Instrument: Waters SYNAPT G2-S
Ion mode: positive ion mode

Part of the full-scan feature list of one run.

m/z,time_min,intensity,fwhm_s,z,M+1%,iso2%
104.1074,12.69,4.3e3,21,-,-,-
147.1133,12.69,2.8e3,33,-,-,-
276.1911,12.69,2.6e3,17,-,-,-
746.3037,12.69,2.3e3,50,-,-,-
830.4264,12.69,2.0e3,29,-,-,-
258.1809,12.69,2.0e3,17,-,-,-
814.2356,12.69,2.0e3,46,-,-,-
689.2753,12.69,1.5e3,34,-,-,-
788.4151,12.69,1.4e3,24,-,-,-
225.1243,12.69,1.4e3,50,-,-,-
157.0973,12.69,1.3e3,17,-,-,-
664.7830,12.75,5.3e4,26,2,72,-
635.7680,12.75,6.8e3,26,2,75,-
683.7599,12.75,5.4e3,26,2,82,-
675.7737,12.75,3.5e3,22,2,82,-
809.9874,12.75,2.4e3,46,-,-,-
559.8083,12.75,2.0e3,17,2,83,-
827.8775,12.75,1.5e3,24,-,-,-
772.7212,12.75,1.5e3,43,-,-,-
811.7435,12.75,1.4e3,33,-,-,-
812.6077,12.75,1.2e3,33,-,-,-
746.4640,12.84,3.3e3,92,-,-,-
832.4300,12.84,2.8e3,29,-,-,-
416.2180,12.84,2.6e3,55,-,-,-
848.2405,12.84,1.9e3,34,-,-,-
848.3802,12.84,1.8e3,37,-,-,-
848.0592,12.84,1.6e3,79,-,-,-
814.4104,12.90,3.5e3,59,-,-,-
779.7058,12.90,2.0e3,38,-,-,-
811.5489,12.98,2.7e3,16,-,-,-
811.7344,12.98,1.8e3,29,-,-,-
848.1200,12.98,1.6e3,33,-,-,-
849.7424,12.98,1.5e3,29,-,-,-
831.4474,12.98,1.5e3,38,-,-,-
810.9441,12.98,1.5e3,29,-,-,-
828.9648,12.98,1.4e3,59,-,-,-
508.0008,13.04,2.0e3,50,-,-,-
828.7729,13.04,1.7e3,54,-,-,-
746.7165,13.04,1.7e3,55,-,-,-
835.2176,13.04,1.3e3,37,-,-,-
